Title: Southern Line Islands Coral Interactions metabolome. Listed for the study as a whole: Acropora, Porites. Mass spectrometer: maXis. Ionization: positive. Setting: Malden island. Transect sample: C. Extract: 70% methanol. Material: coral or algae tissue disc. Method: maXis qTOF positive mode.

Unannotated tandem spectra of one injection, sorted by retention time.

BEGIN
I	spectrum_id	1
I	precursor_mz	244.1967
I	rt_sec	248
"mass/charge","relative abundance [%]"
"93.0687","57"
"94.0718","50"
"95.0841","52"
"98.0748","55"
"109.0990","60"
"121.0823","55"
"134.9448","51"
"145.0437","55"
"147.1197","62"
"164.1420","53"
"166.1584","100"
"185.9025","51"
"192.9368","60"
"208.1882","61"
END

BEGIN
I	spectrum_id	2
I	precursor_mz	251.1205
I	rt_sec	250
"mass/charge","relative abundance [%]"
"104.9604","30"
"115.9409","44"
"132.8972","34"
"133.1060","33"
"142.0770","38"
"147.0763","32"
"166.9692","35"
"177.0522","41"
"182.9078","41"
"190.9404","36"
"198.9238","100"
"198.9435","35"
"201.1167","37"
"210.1207","32"
END

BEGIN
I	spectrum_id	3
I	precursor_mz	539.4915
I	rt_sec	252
"mass/charge","relative abundance [%]"
"136.0709","34"
"312.9568","34"
"330.9655","35"
"372.0829","41"
"377.6514","36"
"386.4724","74"
"386.9794","42"
"395.4814","100"
"396.4828","63"
"404.4937","39"
"442.4757","46"
"442.9913","64"
"451.4888","41"
"508.0078","45"
END

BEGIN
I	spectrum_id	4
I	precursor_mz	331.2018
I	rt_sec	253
"mass/charge","relative abundance [%]"
"121.0123","69"
"130.9677","81"
"159.0113","96"
"162.9838","92"
"185.9542","81"
"215.8927","98"
"218.9449","94"
"222.9894","83"
"238.8787","94"
"251.9357","100"
"258.8891","81"
"300.8753","96"
"329.1982","83"
"329.2262","79"
END

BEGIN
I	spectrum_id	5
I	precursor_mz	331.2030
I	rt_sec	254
"mass/charge","relative abundance [%]"
"123.0438","11"
"129.0749","11"
"173.0077","12"
"195.1188","10"
"195.9130","13"
"221.9206","12"
"252.9191","11"
"254.0948","15"
"258.9307","12"
"260.9073","12"
"285.1699","10"
"298.0165","10"
"329.1883","13"
"331.2066","100"
END

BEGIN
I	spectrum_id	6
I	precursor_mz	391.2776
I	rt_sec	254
"mass/charge","relative abundance [%]"
"114.0392","27"
"133.0808","22"
"149.0251","100"
"167.0439","23"
"178.9270","27"
"191.0560","33"
"204.9482","27"
"249.0990","27"
"250.1192","22"
"256.8849","22"
"261.9339","32"
"318.8789","24"
"336.8888","36"
"351.3745","31"
END

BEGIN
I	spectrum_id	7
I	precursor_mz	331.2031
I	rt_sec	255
"mass/charge","relative abundance [%]"
"95.0861","20"
"193.0861","18"
"200.1074","21"
"218.9094","16"
"219.0685","22"
"221.9383","27"
"228.0976","17"
"234.9419","18"
"242.9068","22"
"260.9115","26"
"268.0346","24"
"289.1903","17"
"329.2010","20"
"331.2048","100"
END

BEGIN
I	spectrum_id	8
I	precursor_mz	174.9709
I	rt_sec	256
"mass/charge","relative abundance [%]"
"100.9577","37"
"101.0397","39"
"116.9331","65"
"120.0551","33"
"120.9553","40"
"130.0740","45"
"136.9895","27"
"138.9525","87"
"139.9640","39"
"146.0955","36"
"149.0501","15"
"152.9437","24"
"156.9667","44"
"174.9702","100"
END

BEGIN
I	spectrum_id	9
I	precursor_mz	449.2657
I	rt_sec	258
"mass/charge","relative abundance [%]"
"209.1293","70"
"230.1734","83"
"256.9263","70"
"266.0343","68"
"266.1382","65"
"281.9789","82"
"296.8115","65"
"319.3587","68"
"324.6518","96"
"326.9079","76"
"350.8745","74"
"382.8598","74"
"398.3699","100"
"417.8293","76"
END

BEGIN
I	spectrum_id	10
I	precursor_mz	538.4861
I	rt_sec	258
"mass/charge","relative abundance [%]"
"294.9763","24"
"385.4736","35"
"386.9913","52"
"395.4828","100"
"395.9859","26"
"404.4992","26"
"407.8527","26"
"424.9713","22"
"433.4824","24"
"442.4828","43"
"470.4919","28"
"480.4915","42"
"489.4331","27"
"514.4880","25"
END

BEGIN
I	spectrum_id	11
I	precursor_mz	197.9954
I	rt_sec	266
"mass/charge","relative abundance [%]"
"73.0946","45"
"95.0764","47"
"106.0685","48"
"107.0692","55"
"122.9525","64"
"130.9654","53"
"138.9521","61"
"139.9429","54"
"140.9589","45"
"156.9689","43"
"158.9699","43"
"173.0051","54"
"174.9751","100"
"177.9831","51"
END

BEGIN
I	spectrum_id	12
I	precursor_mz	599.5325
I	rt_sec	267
"mass/charge","relative abundance [%]"
"224.9226","70"
"235.0977","61"
"272.7807","51"
"326.8903","61"
"348.2848","95"
"359.1779","63"
"367.7993","54"
"437.1923","57"
"438.1907","53"
"460.4033","100"
"482.8641","57"
"488.4341","63"
"504.2736","58"
"532.2785","54"
END

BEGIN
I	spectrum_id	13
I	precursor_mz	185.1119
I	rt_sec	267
"mass/charge","relative abundance [%]"
"98.9639","37"
"111.0474","49"
"116.9685","100"
"118.9369","39"
"120.9568","91"
"122.9685","42"
"126.9648","39"
"133.9779","39"
"147.8910","37"
"156.9572","39"
"156.9775","43"
"169.9012","41"
"171.0993","43"
"174.9703","41"
END

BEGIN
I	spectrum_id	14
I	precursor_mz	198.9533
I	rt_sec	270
"mass/charge","relative abundance [%]"
"115.9581","41"
"116.9740","41"
"120.9270","51"
"120.9529","64"
"122.9468","41"
"138.9557","97"
"139.9594","41"
"140.9596","71"
"156.9605","88"
"158.9663","86"
"162.9635","38"
"174.9659","41"
"174.9810","100"
"176.9688","40"
END

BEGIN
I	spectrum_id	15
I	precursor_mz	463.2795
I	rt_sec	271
"mass/charge","relative abundance [%]"
"107.0857","32"
"159.1193","27"
"213.1670","38"
"239.1803","23"
"286.8598","26"
"305.1264","27"
"319.2481","34"
"337.2580","100"
"351.2068","37"
"373.8705","31"
"382.8369","25"
"387.7007","31"
"412.2822","25"
"463.2825","38"
END

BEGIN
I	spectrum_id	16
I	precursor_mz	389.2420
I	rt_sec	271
"mass/charge","relative abundance [%]"
"149.0226","100"
"167.0362","15"
"193.0780","15"
"198.9408","15"
"207.9052","22"
"213.1321","20"
"310.9076","17"
"315.3524","16"
"318.9004","16"
"328.2591","16"
"331.2156","17"
"336.9161","19"
"336.9417","16"
"347.8837","19"
END

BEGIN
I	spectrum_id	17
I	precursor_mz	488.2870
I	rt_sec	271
"mass/charge","relative abundance [%]"
"99.0431","69"
"117.0882","74"
"333.8615","70"
"347.8540","74"
"364.4061","90"
"368.8918","72"
"369.8903","74"
"382.4280","82"
"391.7715","100"
"413.2778","67"
"430.8512","70"
"448.3441","72"
"471.3001","67"
"486.2508","74"
END

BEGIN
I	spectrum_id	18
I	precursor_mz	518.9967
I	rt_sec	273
"mass/charge","relative abundance [%]"
"144.0770","27"
"361.4108","25"
"442.4896","100"
"451.4900","70"
"454.4803","27"
"472.4716","25"
"479.1421","27"
"480.4873","46"
"489.4858","37"
"498.4933","64"
"498.9944","40"
"507.4983","41"
"508.0007","39"
"516.5042","29"
END

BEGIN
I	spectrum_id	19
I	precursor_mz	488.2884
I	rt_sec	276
"mass/charge","relative abundance [%]"
"140.1455","40"
"195.0689","47"
"273.2082","37"
"313.2036","35"
"349.9584","43"
"368.8881","43"
"373.8937","35"
"382.8914","49"
"410.8493","41"
"412.2787","37"
"421.8388","41"
"470.2919","58"
"471.2881","100"
"475.2975","37"
END

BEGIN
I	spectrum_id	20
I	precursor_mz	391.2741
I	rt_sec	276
"mass/charge","relative abundance [%]"
"149.0240","100"
"151.0275","21"
"180.1779","25"
"187.0279","28"
"205.1222","25"
"244.8466","24"
"260.0883","22"
"271.1067","23"
"292.0646","23"
"333.8762","28"
"336.8833","24"
"348.1771","23"
"372.8937","24"
"389.2485","62"
END

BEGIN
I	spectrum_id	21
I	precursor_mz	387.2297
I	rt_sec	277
"mass/charge","relative abundance [%]"
"148.9383","44"
"149.0192","34"
"190.9461","40"
"269.9904","45"
"290.9126","45"
"299.2171","32"
"301.1758","32"
"302.8985","44"
"331.2157","40"
"341.2005","38"
"341.2336","33"
"343.1924","38"
"346.8976","52"
"387.2307","100"
END

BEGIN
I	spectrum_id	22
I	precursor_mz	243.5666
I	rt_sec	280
"mass/charge","relative abundance [%]"
"89.0708","27"
"105.0645","22"
"127.0753","24"
"133.0396","24"
"140.1435","100"
"156.9251","22"
"165.0818","23"
"171.1176","26"
"174.0382","23"
"175.1559","28"
"183.9431","23"
"207.1282","24"
"214.0485","23"
"226.1807","58"
END

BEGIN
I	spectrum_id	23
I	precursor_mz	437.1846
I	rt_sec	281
"mass/charge","relative abundance [%]"
"235.1221","73"
"270.9265","59"
"274.2323","59"
"303.1079","55"
"315.9784","64"
"329.8478","68"
"340.9175","71"
"353.8415","100"
"365.3072","68"
"366.2170","56"
"391.8661","73"
"407.2826","65"
"433.9720","62"
"435.2654","62"
END

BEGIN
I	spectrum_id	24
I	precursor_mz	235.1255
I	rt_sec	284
"mass/charge","relative abundance [%]"
"105.0665","46"
"115.0191","42"
"120.9510","45"
"142.9444","50"
"150.9614","51"
"160.8968","45"
"162.9279","46"
"167.9197","38"
"168.9737","41"
"177.8982","38"
"183.9863","40"
"187.0034","43"
"212.9172","49"
"216.9374","100"
END

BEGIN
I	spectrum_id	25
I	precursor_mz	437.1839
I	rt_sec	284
"mass/charge","relative abundance [%]"
"185.0921","25"
"189.0147","34"
"225.1047","44"
"261.9598","27"
"279.9374","32"
"300.8753","26"
"334.1853","27"
"337.3181","38"
"339.9773","41"
"357.3394","32"
"363.3506","32"
"370.8134","27"
"404.9761","30"
"437.1868","100"
END

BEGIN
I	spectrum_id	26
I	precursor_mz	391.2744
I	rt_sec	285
"mass/charge","relative abundance [%]"
"98.9758","33"
"149.0244","100"
"150.0189","26"
"195.0994","34"
"230.7478","27"
"250.9763","27"
"251.9010","28"
"259.9535","32"
"313.8414","30"
"313.8907","30"
"330.9657","29"
"342.1865","28"
"343.3730","39"
"389.2471","47"
END

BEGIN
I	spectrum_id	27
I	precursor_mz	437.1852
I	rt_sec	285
"mass/charge","relative abundance [%]"
"164.9207","78"
"177.1238","65"
"209.0806","70"
"223.0191","100"
"267.1525","68"
"290.1797","85"
"311.8980","70"
"315.9181","92"
"320.8725","78"
"321.8287","80"
"352.9209","82"
"387.0799","82"
"402.1732","73"
"416.1187","77"
END

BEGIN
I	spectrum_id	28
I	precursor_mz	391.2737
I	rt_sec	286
"mass/charge","relative abundance [%]"
"149.0246","100"
"162.9051","27"
"173.0130","25"
"177.0841","27"
"202.9416","26"
"216.8678","24"
"220.9197","24"
"282.2935","26"
"284.8340","24"
"286.1389","24"
"305.3455","25"
"353.1828","26"
"389.2340","24"
"389.2555","49"
END

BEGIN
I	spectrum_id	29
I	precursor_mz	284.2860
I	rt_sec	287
"mass/charge","relative abundance [%]"
"150.0913","40"
"182.1067","45"
"184.1132","40"
"187.1477","45"
"195.1050","41"
"198.0407","43"
"205.1414","100"
"212.1280","36"
"212.9259","55"
"215.9191","40"
"227.9265","40"
"244.9338","36"
"252.1412","37"
"266.2879","43"
END

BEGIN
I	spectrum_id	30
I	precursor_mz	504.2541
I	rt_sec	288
"mass/charge","relative abundance [%]"
"211.0307","31"
"266.1515","30"
"278.1487","31"
"331.1106","44"
"341.2299","33"
"364.8508","58"
"371.1546","27"
"401.7741","26"
"421.8387","30"
"429.9759","27"
"430.8719","28"
"432.7787","31"
"502.2643","31"
"504.2599","100"
END

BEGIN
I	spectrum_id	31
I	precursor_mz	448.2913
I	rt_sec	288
"mass/charge","relative abundance [%]"
"123.0792","62"
"124.0838","69"
"133.0809","68"
"140.1408","65"
"176.0738","74"
"194.0527","60"
"213.1263","63"
"256.9361","82"
"322.0788","77"
"390.6613","83"
"394.8940","80"
"415.0070","66"
"434.7269","89"
"448.2955","100"
END

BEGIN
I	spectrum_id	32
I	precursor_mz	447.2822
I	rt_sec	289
"mass/charge","relative abundance [%]"
"187.1501","79"
"210.1093","85"
"227.1398","98"
"241.1574","74"
"274.8291","74"
"306.9229","79"
"335.3943","74"
"356.8541","91"
"369.8901","81"
"379.0452","74"
"379.0762","79"
"386.8506","100"
"391.2712","81"
"402.8639","83"
END

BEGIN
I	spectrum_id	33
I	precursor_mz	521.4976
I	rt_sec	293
"mass/charge","relative abundance [%]"
"151.0763","35"
"386.4773","56"
"424.4773","61"
"442.5001","72"
"443.4854","39"
"444.4793","37"
"451.9927","50"
"469.5474","42"
"480.4838","62"
"481.4741","35"
"493.0951","44"
"498.4913","100"
"498.9889","91"
"507.4976","56"
END

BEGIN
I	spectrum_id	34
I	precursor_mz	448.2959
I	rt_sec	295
"mass/charge","relative abundance [%]"
"123.1146","85"
"159.0816","63"
"171.1097","100"
"180.1111","73"
"227.1459","65"
"238.1502","75"
"285.1667","65"
"299.8578","90"
"318.9608","88"
"336.8687","75"
"337.2455","72"
"359.1477","78"
"370.0779","73"
"394.8267","67"
END

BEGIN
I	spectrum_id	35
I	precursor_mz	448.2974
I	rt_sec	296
"mass/charge","relative abundance [%]"
"119.0850","57"
"158.0791","48"
"189.0011","49"
"214.9200","61"
"215.1419","55"
"225.1197","67"
"227.1850","70"
"249.1634","100"
"266.1872","58"
"285.1701","48"
"286.7385","45"
"324.1145","51"
"365.0790","55"
"446.2914","52"
END

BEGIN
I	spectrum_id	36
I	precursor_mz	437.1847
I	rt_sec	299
"mass/charge","relative abundance [%]"
"151.0740","76"
"190.1219","100"
"197.8308","89"
"256.8948","73"
"282.8858","82"
"288.8896","96"
"295.2059","80"
"297.8553","96"
"303.1064","82"
"326.6817","94"
"346.3746","100"
"371.7647","87"
"378.8828","80"
"429.8853","82"
END

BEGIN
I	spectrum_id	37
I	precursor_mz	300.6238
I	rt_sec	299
"mass/charge","relative abundance [%]"
"164.9694","63"
"175.1086","63"
"181.0876","65"
"182.9699","58"
"188.1021","84"
"233.1092","55"
"236.9018","59"
"240.1294","58"
"243.0995","59"
"253.1955","100"
"254.1800","55"
"255.1951","56"
"257.2331","58"
"261.0620","65"
END

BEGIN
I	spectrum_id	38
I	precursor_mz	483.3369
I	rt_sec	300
"mass/charge","relative abundance [%]"
"109.1033","38"
"158.0791","39"
"265.0876","38"
"293.2326","39"
"319.2347","37"
"337.2523","63"
"362.9412","40"
"368.8615","37"
"369.4160","39"
"412.2834","100"
"413.2883","50"
"414.3101","46"
"422.0515","42"
"428.8583","36"
END

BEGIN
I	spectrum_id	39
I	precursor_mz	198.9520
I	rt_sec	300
"mass/charge","relative abundance [%]"
"91.0465","26"
"120.9513","27"
"120.9905","21"
"122.9479","28"
"134.9450","43"
"136.9524","30"
"138.9581","37"
"143.0849","38"
"156.9617","100"
"158.9663","45"
"162.9382","31"
"174.9730","42"
"175.9683","26"
"176.9862","53"
END

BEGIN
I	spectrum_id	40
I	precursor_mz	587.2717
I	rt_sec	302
"mass/charge","relative abundance [%]"
"144.0102","22"
"173.1676","26"
"341.8664","29"
"391.2085","23"
"392.1912","31"
"421.2339","31"
"464.2225","100"
"465.2309","78"
"466.2234","25"
"478.3829","23"
"488.3135","23"
"513.2751","23"
"550.2555","25"
"553.2509","25"
END

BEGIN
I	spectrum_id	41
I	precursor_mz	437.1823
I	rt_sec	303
"mass/charge","relative abundance [%]"
"127.0321","79"
"168.0564","100"
"174.0696","100"
"206.1210","74"
"221.0676","97"
"252.1538","74"
"303.1236","84"
"306.0031","81"
"320.8939","88"
"332.8585","100"
"341.9471","77"
"367.1926","79"
"387.0883","91"
"411.2930","88"
END

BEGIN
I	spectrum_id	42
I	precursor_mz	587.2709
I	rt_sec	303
"mass/charge","relative abundance [%]"
"98.9757","25"
"152.9020","28"
"334.1852","24"
"364.1211","26"
"386.1777","32"
"392.1923","25"
"406.2227","25"
"421.2278","39"
"436.8750","24"
"457.7149","23"
"464.2198","69"
"465.2201","100"
"466.2233","28"
"470.7472","24"
END

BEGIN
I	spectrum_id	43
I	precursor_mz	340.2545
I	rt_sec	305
"mass/charge","relative abundance [%]"
"120.0966","50"
"146.0979","59"
"147.1079","53"
"148.1109","69"
"163.1174","58"
"174.1300","53"
"176.1443","78"
"188.9216","46"
"230.1494","58"
"231.1614","54"
"240.2331","48"
"245.1174","100"
"258.1819","86"
"274.1299","54"
END

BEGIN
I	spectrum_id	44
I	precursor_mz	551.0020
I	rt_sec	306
"mass/charge","relative abundance [%]"
"115.9602","40"
"116.9633","41"
"215.0716","44"
"453.9581","42"
"471.9895","49"
"476.5298","43"
"481.9867","53"
"523.2567","41"
"525.4899","41"
"526.9786","41"
"529.9617","41"
"537.9921","46"
"539.5074","47"
"549.3652","100"
END

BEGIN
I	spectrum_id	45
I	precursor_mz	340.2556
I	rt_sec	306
"mass/charge","relative abundance [%]"
"123.0549","54"
"148.1109","76"
"164.1140","76"
"190.1218","53"
"191.1393","62"
"216.1755","100"
"244.1276","53"
"244.1724","88"
"245.2089","76"
"246.8219","54"
"258.1876","66"
"259.1902","54"
"297.9032","56"
"338.2472","76"
END

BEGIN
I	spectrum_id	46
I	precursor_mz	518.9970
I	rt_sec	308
"mass/charge","relative abundance [%]"
"133.0878","78"
"190.1137","37"
"411.8626","36"
"424.4879","34"
"433.4836","42"
"442.4918","86"
"443.4940","38"
"444.7272","37"
"451.4885","100"
"480.4687","40"
"498.4929","63"
"507.4924","73"
"508.0091","44"
"516.4937","34"
END

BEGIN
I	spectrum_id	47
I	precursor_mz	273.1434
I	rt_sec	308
"mass/charge","relative abundance [%]"
"105.0676","96"
"109.1040","62"
"157.0049","70"
"157.1022","62"
"160.1252","61"
"194.0889","68"
"198.9297","89"
"218.1300","63"
"218.9068","71"
"224.1115","76"
"226.0584","73"
"226.1214","100"
"231.9134","66"
"244.1297","90"
END

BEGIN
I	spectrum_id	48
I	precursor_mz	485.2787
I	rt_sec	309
"mass/charge","relative abundance [%]"
"282.1698","11"
"295.2093","11"
"319.2462","13"
"337.2495","33"
"338.2512","11"
"412.2859","100"
"413.2906","35"
"414.2939","11"
"430.2960","61"
"431.2973","22"
"448.2986","14"
"449.3034","11"
"466.3128","12"
"470.2940","12"
END

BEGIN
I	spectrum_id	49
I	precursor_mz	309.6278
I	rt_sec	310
"mass/charge","relative abundance [%]"
"107.0851","96"
"113.0701","84"
"119.0835","82"
"184.0430","96"
"189.0804","81"
"215.0397","81"
"226.1242","86"
"244.1059","100"
"247.9271","84"
"251.7400","79"
"253.1378","89"
"276.9086","98"
"284.1155","81"
"290.8651","81"
END

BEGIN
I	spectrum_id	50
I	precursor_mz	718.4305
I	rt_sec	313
"mass/charge","relative abundance [%]"
"247.1598","34"
"319.2523","38"
"412.2839","55"
"413.2809","38"
"430.2989","75"
"431.2960","38"
"466.3190","100"
"467.3179","47"
"486.3605","39"
"488.2926","45"
"502.2374","36"
"504.2479","63"
"715.2278","35"
"716.1832","36"
END

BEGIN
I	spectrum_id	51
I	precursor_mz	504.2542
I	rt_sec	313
"mass/charge","relative abundance [%]"
"159.1168","38"
"162.2123","58"
"171.0238","34"
"289.1397","34"
"308.2390","35"
"315.1791","36"
"338.3973","35"
"340.1974","46"
"351.1806","34"
"355.9185","55"
"363.8819","35"
"486.2784","100"
"488.2868","42"
"501.2076","37"
END

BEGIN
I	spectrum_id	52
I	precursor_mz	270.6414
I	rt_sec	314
"mass/charge","relative abundance [%]"
"123.1124","66"
"131.9970","71"
"132.1022","66"
"133.1084","100"
"136.0849","69"
"168.0874","84"
"171.0446","66"
"192.0092","95"
"201.0801","69"
"204.0176","71"
"222.1313","95"
"223.0221","69"
"235.1679","69"
"253.1884","74"
END

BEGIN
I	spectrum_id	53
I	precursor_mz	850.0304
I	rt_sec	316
"mass/charge","relative abundance [%]"
"128.9822","13"
"219.1453","14"
"380.1699","18"
"438.2406","12"
"490.8966","12"
"517.9435","11"
"686.4096","14"
"689.6831","11"
"729.7012","13"
"764.7701","11"
"807.9969","100"
"808.2322","11"
"809.0010","13"
"809.9997","11"
END

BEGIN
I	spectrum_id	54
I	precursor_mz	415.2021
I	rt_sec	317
"mass/charge","relative abundance [%]"
"107.0836","27"
"119.0852","100"
"133.0682","28"
"135.0862","27"
"208.0573","27"
"209.0806","31"
"219.0896","33"
"231.9860","31"
"272.8858","28"
"307.2264","29"
"314.8330","31"
"348.1770","29"
"354.8755","31"
"387.1483","33"
END

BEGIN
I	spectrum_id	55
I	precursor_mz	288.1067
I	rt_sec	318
"mass/charge","relative abundance [%]"
"105.9497","21"
"110.9719","22"
"112.9748","27"
"135.0651","24"
"143.0824","25"
"145.1202","60"
"183.0695","33"
"186.1089","28"
"198.8902","27"
"201.0815","100"
"207.8994","24"
"209.8814","23"
"219.0917","45"
"249.1947","28"
END

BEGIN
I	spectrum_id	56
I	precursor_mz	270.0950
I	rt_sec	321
"mass/charge","relative abundance [%]"
"125.0478","37"
"133.0510","47"
"140.9406","39"
"145.0102","38"
"161.0937","39"
"164.1088","37"
"168.9633","37"
"170.0516","43"
"205.0992","41"
"219.0856","53"
"223.0845","38"
"237.1045","100"
"246.8594","37"
"259.1068","52"
END

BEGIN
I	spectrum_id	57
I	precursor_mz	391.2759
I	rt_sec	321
"mass/charge","relative abundance [%]"
"95.0958","40"
"109.0637","40"
"110.0762","40"
"149.0230","100"
"158.8858","47"
"177.0417","40"
"225.0329","41"
"231.0380","42"
"275.0204","40"
"307.1566","40"
"331.1864","42"
"352.8759","47"
"363.1797","48"
"389.2553","43"
END

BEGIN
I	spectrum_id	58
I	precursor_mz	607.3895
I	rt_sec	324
"mass/charge","relative abundance [%]"
"202.9754","71"
"256.8434","69"
"266.8790","71"
"287.2304","69"
"323.0829","73"
"381.1831","69"
"413.2568","71"
"424.8688","84"
"437.1906","100"
"437.2172","69"
"438.1944","96"
"439.1908","67"
"550.7717","89"
"603.8216","69"
END

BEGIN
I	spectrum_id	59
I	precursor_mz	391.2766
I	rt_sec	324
"mass/charge","relative abundance [%]"
"107.0856","35"
"121.0254","44"
"133.0716","36"
"133.0991","36"
"149.0263","100"
"151.1154","47"
"175.1478","35"
"204.0941","49"
"275.2349","35"
"288.8654","44"
"294.1906","40"
"314.0421","41"
"347.1784","39"
"389.2185","40"
END

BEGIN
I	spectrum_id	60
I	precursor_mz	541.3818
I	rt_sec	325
"mass/charge","relative abundance [%]"
"117.0924","100"
"123.0371","48"
"330.9761","80"
"339.3862","47"
"374.7865","46"
"395.4809","54"
"396.9786","44"
"424.4765","89"
"433.4801","45"
"437.1848","51"
"442.4876","77"
"451.4803","67"
"452.0015","50"
"480.9889","51"
END
